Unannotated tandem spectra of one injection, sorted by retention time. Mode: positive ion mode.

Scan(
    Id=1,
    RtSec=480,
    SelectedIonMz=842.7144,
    productMz=np.array([784.578, 184.073, 835.663, 766.667, 824.685, 604.595, 776.583]),
    rel_int=np.array([999, 355, 99, 87, 51, 39, 31])
)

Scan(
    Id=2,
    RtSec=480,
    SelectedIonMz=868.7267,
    productMz=np.array([810.593, 868.722, 184.073, 792.668]),
    rel_int=np.array([999, 497, 114, 72])
)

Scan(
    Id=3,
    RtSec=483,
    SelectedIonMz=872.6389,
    productMz=np.array([814.685, 872.645, 184.072, 813.576, 813.681]),
    rel_int=np.array([999, 558, 153, 103, 62])
)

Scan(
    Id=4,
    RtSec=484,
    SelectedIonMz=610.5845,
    productMz=np.array([575.501, 59.063, 313.272, 355.065, 311.261, 339.296, 355.080, 281.058, 337.279, 264.273, 221.084, 400.987, 369.353, 239.228, 593.372, 577.503]),
    rel_int=np.array([999, 350, 313, 289, 254, 212, 186, 157, 132, 70, 64, 58, 55, 44, 35, 35])
)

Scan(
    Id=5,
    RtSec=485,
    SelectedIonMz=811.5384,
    productMz=np.array([793.670, 617.509, 184.072, 811.540, 217.018, 631.620, 752.590, 613.609, 262.252, 628.590, 264.267, 630.615, 263.256, 649.627, 265.271]),
    rel_int=np.array([999, 979, 569, 452, 374, 368, 224, 118, 93, 63, 60, 52, 51, 49, 33])
)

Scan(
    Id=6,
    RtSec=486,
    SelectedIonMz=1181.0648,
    productMz=np.array([612.554, 577.518, 551.501, 313.274, 339.289, 586.536, 1181.063, 595.533, 569.512]),
    rel_int=np.array([999, 897, 772, 266, 248, 225, 210, 114, 55])
)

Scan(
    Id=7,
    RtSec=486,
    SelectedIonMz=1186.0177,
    productMz=np.array([617.508, 591.494, 1186.014]),
    rel_int=np.array([999, 385, 363])
)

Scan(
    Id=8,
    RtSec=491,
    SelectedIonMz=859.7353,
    productMz=np.array([801.682, 184.074, 859.733]),
    rel_int=np.array([999, 179, 157])
)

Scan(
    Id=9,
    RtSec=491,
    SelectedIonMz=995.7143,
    productMz=np.array([801.682, 995.710, 184.073]),
    rel_int=np.array([999, 226, 138])
)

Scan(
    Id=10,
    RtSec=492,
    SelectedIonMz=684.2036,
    productMz=np.array([684.202, 429.088, 341.018, 355.069, 221.085, 281.051, 400.985, 207.033, 359.033, 147.066, 295.105, 267.000, 682.022, 73.049, 489.053, 445.115, 474.997]),
    rel_int=np.array([999, 255, 166, 107, 50, 34, 20, 19, 16, 15, 12, 12, 12, 11, 10, 8, 8])
)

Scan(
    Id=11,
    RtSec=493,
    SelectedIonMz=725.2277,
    productMz=np.array([725.229, 621.037, 427.010, 195.037, 59.062, 603.025, 643.530, 448.999, 665.005, 643.499, 445.024, 500.915, 666.474]),
    rel_int=np.array([999, 741, 341, 229, 223, 170, 142, 76, 62, 53, 35, 30, 26])
)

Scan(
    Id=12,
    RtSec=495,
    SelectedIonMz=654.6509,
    productMz=np.array([654.646, 59.063, 596.601, 636.622, 578.594, 637.310, 636.582, 339.302, 596.495, 314.992, 619.589, 616.624, 60.066]),
    rel_int=np.array([999, 231, 55, 42, 29, 26, 25, 17, 15, 11, 7, 7, 7])
)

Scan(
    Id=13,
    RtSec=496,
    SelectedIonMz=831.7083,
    productMz=np.array([669.659, 184.073, 651.640, 813.691, 824.665, 668.653, 650.637, 633.620, 773.636, 823.669, 825.684, 788.567, 59.063, 649.630, 632.639, 772.502, 185.076, 631.617, 829.021, 779.593, 827.703, 654.615]),
    rel_int=np.array([999, 753, 548, 468, 177, 156, 124, 119, 97, 91, 87, 72, 63, 59, 54, 52, 51, 51, 50, 49, 42, 36])
)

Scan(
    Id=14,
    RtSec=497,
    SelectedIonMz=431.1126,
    productMz=np.array([237.084, 195.036, 116.967, 431.112, 134.978]),
    rel_int=np.array([999, 673, 202, 89, 36])
)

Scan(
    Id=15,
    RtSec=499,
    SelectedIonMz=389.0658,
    productMz=np.array([195.036, 116.968, 371.054, 389.066, 134.978]),
    rel_int=np.array([999, 268, 201, 65, 38])
)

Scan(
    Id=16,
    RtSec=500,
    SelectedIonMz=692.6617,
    productMz=np.array([692.662, 59.063, 616.588, 593.595, 674.631, 657.570, 264.269, 616.609, 250.255, 427.330, 427.348]),
    rel_int=np.array([999, 136, 31, 30, 18, 17, 15, 11, 11, 9, 9])
)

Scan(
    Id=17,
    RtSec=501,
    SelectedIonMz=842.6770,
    productMz=np.array([184.073, 784.581, 185.076, 824.717]),
    rel_int=np.array([999, 498, 117, 48])
)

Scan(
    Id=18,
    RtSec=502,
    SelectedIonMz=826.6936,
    productMz=np.array([815.694, 184.073, 778.604, 654.609, 816.698]),
    rel_int=np.array([999, 296, 293, 150, 67])
)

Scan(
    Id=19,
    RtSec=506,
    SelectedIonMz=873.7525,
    productMz=np.array([815.699, 184.073, 873.750]),
    rel_int=np.array([999, 162, 145])
)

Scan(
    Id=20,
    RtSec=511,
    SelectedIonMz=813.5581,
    productMz=np.array([619.526, 184.074, 813.553, 217.018, 795.684, 633.636, 264.269, 615.625, 265.273, 632.629]),
    rel_int=np.array([999, 914, 646, 641, 473, 166, 67, 47, 35, 33])
)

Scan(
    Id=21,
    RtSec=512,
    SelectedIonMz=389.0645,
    productMz=np.array([195.036, 116.968, 371.054, 389.065, 134.978]),
    rel_int=np.array([999, 273, 215, 70, 40])
)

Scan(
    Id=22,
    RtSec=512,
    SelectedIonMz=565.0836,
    productMz=np.array([371.054, 195.035, 329.007, 565.077, 310.996, 268.949]),
    rel_int=np.array([999, 238, 105, 73, 42, 42])
)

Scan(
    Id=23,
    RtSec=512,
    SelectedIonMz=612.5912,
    productMz=np.array([577.516, 339.289, 264.269, 313.273, 595.549, 265.254, 595.527, 554.544]),
    rel_int=np.array([999, 436, 390, 351, 60, 37, 32, 31])
)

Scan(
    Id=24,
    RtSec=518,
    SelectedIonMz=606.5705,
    productMz=np.array([588.603, 266.284, 340.356, 284.295, 265.256]),
    rel_int=np.array([999, 799, 261, 108, 40])
)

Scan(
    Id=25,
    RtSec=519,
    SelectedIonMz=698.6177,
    productMz=np.array([369.351, 663.573, 605.548, 295.227, 680.654, 662.645, 161.133]),
    rel_int=np.array([999, 115, 104, 96, 56, 36, 31])
)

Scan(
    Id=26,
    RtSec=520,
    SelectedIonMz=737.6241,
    productMz=np.array([632.632, 677.488, 702.594, 59.063, 650.649, 179.003, 579.528, 620.611, 431.273, 650.629, 702.547, 432.276, 702.574, 679.731, 655.612, 638.644, 450.292, 720.553, 686.553, 684.570, 180.004, 297.152]),
    rel_int=np.array([999, 707, 591, 589, 587, 545, 470, 469, 463, 409, 406, 391, 277, 218, 214, 211, 177, 168, 164, 164, 150, 144])
)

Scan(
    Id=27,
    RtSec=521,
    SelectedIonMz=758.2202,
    productMz=np.array([758.219, 281.050, 503.108, 184.073, 429.088, 341.018, 355.069, 415.037, 221.084, 207.033, 299.059, 147.064, 295.104, 326.965, 369.122, 359.031, 755.801, 475.008, 149.045, 400.988]),
    rel_int=np.array([999, 141, 112, 111, 93, 67, 57, 54, 37, 18, 17, 17, 12, 12, 8, 7, 6, 6, 6, 5])
)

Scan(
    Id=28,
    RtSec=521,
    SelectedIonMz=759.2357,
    productMz=np.array([371.055, 184.073, 281.050, 504.110, 430.086, 565.090, 355.072, 342.018, 282.052, 503.108, 341.015, 416.033, 429.093, 356.074, 221.085, 415.034, 565.068, 329.013, 195.036, 147.067, 327.971, 299.066]),
    rel_int=np.array([999, 598, 472, 426, 270, 242, 214, 214, 212, 190, 187, 169, 160, 153, 112, 104, 95, 94, 83, 74, 69, 66])
)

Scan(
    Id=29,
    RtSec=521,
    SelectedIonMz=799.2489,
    productMz=np.array([411.047, 217.018, 799.247, 605.074, 587.055, 59.063]),
    rel_int=np.array([999, 576, 427, 331, 74, 43])
)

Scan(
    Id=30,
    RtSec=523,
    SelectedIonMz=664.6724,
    productMz=np.array([664.666, 646.645, 59.063, 279.287, 278.282, 628.633, 606.619, 629.541, 608.391, 266.278, 647.552, 496.270, 629.520, 395.263, 280.290, 605.064, 265.271]),
    rel_int=np.array([999, 645, 139, 103, 80, 65, 55, 52, 48, 46, 42, 40, 38, 26, 24, 20, 20])
)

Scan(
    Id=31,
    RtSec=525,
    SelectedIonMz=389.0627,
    productMz=np.array([195.036, 116.968, 371.055, 389.068, 134.978]),
    rel_int=np.array([999, 295, 188, 70, 38])
)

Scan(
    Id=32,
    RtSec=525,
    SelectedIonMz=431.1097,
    productMz=np.array([237.084, 195.035, 116.968, 431.112]),
    rel_int=np.array([999, 706, 182, 85])
)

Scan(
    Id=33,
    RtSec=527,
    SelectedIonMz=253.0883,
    productMz=np.array([195.036, 116.968, 59.064, 253.091, 134.979, 152.988]),
    rel_int=np.array([999, 608, 391, 108, 63, 31])
)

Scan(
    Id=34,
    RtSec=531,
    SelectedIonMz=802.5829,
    productMz=np.array([427.249, 359.316, 184.073, 341.304, 483.388, 802.586, 785.560, 267.267, 185.075, 625.463]),
    rel_int=np.array([999, 754, 654, 515, 240, 181, 148, 120, 76, 34])
)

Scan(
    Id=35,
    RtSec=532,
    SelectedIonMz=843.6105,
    productMz=np.array([184.073, 649.561, 217.017, 723.548, 648.567, 218.021, 825.724, 785.602, 647.565, 724.550]),
    rel_int=np.array([999, 480, 261, 112, 105, 79, 56, 41, 38, 37])
)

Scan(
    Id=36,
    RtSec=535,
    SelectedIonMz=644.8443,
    productMz=np.array([609.570, 342.309, 343.312, 341.306, 607.568, 608.569, 627.582]),
    rel_int=np.array([999, 246, 179, 141, 80, 69, 43])
)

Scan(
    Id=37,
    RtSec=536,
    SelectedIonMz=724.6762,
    productMz=np.array([724.678, 100.113, 664.524, 323.225, 324.227, 341.239, 342.239, 663.513, 83.087, 380.255, 707.497, 379.253, 397.262]),
    rel_int=np.array([999, 379, 369, 166, 118, 38, 28, 23, 22, 21, 20, 14, 14])
)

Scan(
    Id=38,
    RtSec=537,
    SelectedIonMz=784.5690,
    productMz=np.array([784.577, 724.544, 664.525, 184.074, 323.223, 723.539, 324.230]),
    rel_int=np.array([999, 974, 248, 150, 78, 48, 47])
)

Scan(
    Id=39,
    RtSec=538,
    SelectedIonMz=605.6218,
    productMz=np.array([217.017, 411.050, 412.055, 605.620, 588.314, 293.209, 587.588, 218.023, 264.268, 265.253, 412.029, 279.117, 265.270, 83.087]),
    rel_int=np.array([999, 858, 328, 302, 157, 144, 141, 124, 105, 74, 72, 65, 53, 35])
)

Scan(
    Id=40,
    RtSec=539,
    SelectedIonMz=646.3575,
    productMz=np.array([611.576, 610.573, 609.572, 343.311, 344.314, 342.308]),
    rel_int=np.array([999, 201, 107, 80, 65, 52])
)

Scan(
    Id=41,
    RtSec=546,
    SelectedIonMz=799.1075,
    productMz=np.array([411.046, 217.018, 605.076, 799.105, 587.060]),
    rel_int=np.array([999, 565, 306, 221, 53])
)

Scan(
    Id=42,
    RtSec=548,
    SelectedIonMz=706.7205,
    productMz=np.array([706.713, 647.554, 648.554, 59.063, 369.351, 648.664, 384.332, 648.590, 671.586, 591.580, 646.595, 629.512, 689.587, 591.558, 671.617, 59.075, 80.950, 704.420, 184.075, 303.232, 629.571, 671.562]),
    rel_int=np.array([999, 454, 208, 139, 124, 95, 56, 54, 50, 43, 41, 40, 37, 34, 28, 25, 19, 19, 19, 19, 18, 18])
)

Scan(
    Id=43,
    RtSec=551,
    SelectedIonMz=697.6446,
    productMz=np.array([697.644, 59.062, 582.549, 369.354, 679.688, 370.348, 580.532, 382.314, 680.594, 370.375, 369.339, 661.662, 293.208, 582.526, 679.651, 581.535, 312.224, 695.351, 686.614, 608.534, 339.296, 294.211]),
    rel_int=np.array([999, 191, 89, 63, 58, 49, 41, 33, 27, 24, 21, 20, 18, 17, 17, 16, 15, 14, 14, 13, 11, 11])
)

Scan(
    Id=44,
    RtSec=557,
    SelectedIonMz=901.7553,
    productMz=np.array([901.760, 884.759, 590.485, 841.586, 237.082, 604.493, 184.070, 602.518, 640.629, 680.625, 589.464, 600.488, 866.687, 195.037, 781.578, 59.063, 680.607, 601.503, 866.741, 841.537, 739.734, 698.576]),
    rel_int=np.array([999, 85, 85, 81, 64, 55, 55, 53, 48, 35, 33, 30, 28, 28, 27, 25, 25, 23, 23, 22, 21, 20])
)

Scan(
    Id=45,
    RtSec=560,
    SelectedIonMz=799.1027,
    productMz=np.array([411.046, 217.018, 605.074, 799.101, 587.060]),
    rel_int=np.array([999, 695, 269, 149, 41])
)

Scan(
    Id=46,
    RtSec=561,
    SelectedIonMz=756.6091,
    productMz=np.array([756.602, 696.581, 337.242, 355.249, 714.595, 397.293]),
    rel_int=np.array([999, 361, 183, 40, 18, 17])
)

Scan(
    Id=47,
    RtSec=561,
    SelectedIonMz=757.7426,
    productMz=np.array([757.736, 675.588, 697.584, 100.113, 337.243, 338.242, 184.075, 83.087, 355.253, 696.577, 329.239, 356.257, 755.179, 484.382]),
    rel_int=np.array([999, 362, 293, 292, 89, 56, 20, 18, 15, 15, 14, 13, 12, 11])
)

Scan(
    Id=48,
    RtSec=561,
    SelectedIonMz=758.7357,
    productMz=np.array([184.073, 676.585, 100.113, 698.589, 756.150, 371.057, 496.338, 101.117, 339.250, 338.242, 675.592]),
    rel_int=np.array([999, 225, 181, 179, 69, 48, 44, 43, 42, 34, 30])
)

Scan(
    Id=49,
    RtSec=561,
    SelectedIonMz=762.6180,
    productMz=np.array([762.628, 680.619, 465.392, 601.516, 463.380, 702.604, 491.405, 184.074, 573.481, 745.629]),
    rel_int=np.array([999, 902, 122, 84, 64, 51, 49, 49, 47, 28])
)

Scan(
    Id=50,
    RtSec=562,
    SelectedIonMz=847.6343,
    productMz=np.array([195.036, 847.630, 680.620, 116.968]),
    rel_int=np.array([999, 458, 98, 50])
)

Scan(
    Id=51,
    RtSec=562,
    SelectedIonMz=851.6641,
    productMz=np.array([195.035, 681.624, 816.668, 547.348, 833.743, 116.969, 578.517, 816.697, 681.588, 680.607, 578.540, 551.420, 834.676, 792.616, 592.497, 818.631, 184.074, 792.604, 791.529, 834.735, 564.498, 552.484]),
    rel_int=np.array([999, 247, 200, 134, 124, 121, 119, 107, 93, 87, 86, 84, 83, 81, 70, 68, 68, 67, 67, 62, 57, 56])
)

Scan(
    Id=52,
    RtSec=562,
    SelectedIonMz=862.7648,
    productMz=np.array([563.463, 589.479, 575.503, 565.484, 591.495, 845.719, 549.483, 680.614, 617.508, 577.511, 827.521, 577.528, 780.555, 517.419, 603.522, 551.499, 543.433, 339.293, 860.020, 195.033, 517.430, 845.656]),
    rel_int=np.array([999, 989, 988, 943, 488, 468, 230, 173, 136, 118, 102, 88, 87, 58, 53, 47, 41, 38, 34, 33, 33, 31])
)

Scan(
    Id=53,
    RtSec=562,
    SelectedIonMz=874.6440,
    productMz=np.array([680.618, 874.643, 217.018, 577.520, 601.519, 575.495]),
    rel_int=np.array([999, 955, 434, 50, 35, 33])
)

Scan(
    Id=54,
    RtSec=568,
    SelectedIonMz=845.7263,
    productMz=np.array([429.372, 845.714, 487.423, 787.673, 774.551, 787.622, 184.074]),
    rel_int=np.array([999, 555, 72, 53, 38, 32, 30])
)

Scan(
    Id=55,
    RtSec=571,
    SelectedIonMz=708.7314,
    productMz=np.array([708.727, 369.352, 59.063, 673.570, 673.599, 371.363, 650.681, 691.605, 367.339, 690.673, 313.267, 593.566, 370.358, 691.443, 409.345, 691.621, 133.103, 593.530, 277.211, 370.335, 367.326, 305.247]),
    rel_int=np.array([999, 209, 96, 49, 44, 34, 31, 26, 26, 20, 16, 15, 14, 13, 12, 12, 12, 11, 10, 9, 9, 8])
)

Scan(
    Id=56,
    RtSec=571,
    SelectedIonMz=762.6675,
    productMz=np.array([762.658, 575.496, 184.073, 680.618, 489.394, 603.537, 577.521, 465.396, 463.376, 549.489, 491.413, 744.722, 100.112, 745.631, 369.351, 517.421, 551.506, 521.451, 185.076, 467.406, 547.478, 702.837]),
    rel_int=np.array([999, 180, 133, 120, 115, 85, 71, 65, 63, 48, 44, 37, 26, 23, 21, 21, 19, 16, 15, 12, 11, 10])
)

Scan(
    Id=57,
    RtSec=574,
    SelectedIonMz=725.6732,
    productMz=np.array([707.699, 666.470, 59.063, 441.423, 542.493, 531.276, 362.280, 60.069, 325.311, 542.475, 665.654, 413.273]),
    rel_int=np.array([999, 835, 638, 183, 163, 121, 100, 95, 95, 61, 45, 36])
)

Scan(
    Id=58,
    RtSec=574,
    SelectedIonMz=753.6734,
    productMz=np.array([753.668, 59.063, 736.436, 570.522, 367.349, 612.550, 83.088, 694.501]),
    rel_int=np.array([999, 129, 29, 26, 21, 20, 7, 7])
)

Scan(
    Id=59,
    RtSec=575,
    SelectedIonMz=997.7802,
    productMz=np.array([997.783, 445.366, 429.373, 446.375, 503.422, 430.382, 488.437, 939.709, 921.715, 939.753, 167.070, 427.351, 289.286, 307.294, 485.415, 403.356]),
    rel_int=np.array([999, 946, 392, 186, 155, 99, 71, 55, 54, 49, 47, 41, 35, 35, 34, 32])
)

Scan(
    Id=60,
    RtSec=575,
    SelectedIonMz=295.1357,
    productMz=np.array([237.084, 195.036, 116.968, 134.979]),
    rel_int=np.array([999, 952, 515, 56])
)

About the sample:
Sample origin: Homo sapiens
Study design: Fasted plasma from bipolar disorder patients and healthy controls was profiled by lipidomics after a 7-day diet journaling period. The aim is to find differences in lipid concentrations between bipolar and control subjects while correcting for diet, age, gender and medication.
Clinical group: bipolar disorder (type I)
Material: fasted plasma
Method: positive mode QTOF
Data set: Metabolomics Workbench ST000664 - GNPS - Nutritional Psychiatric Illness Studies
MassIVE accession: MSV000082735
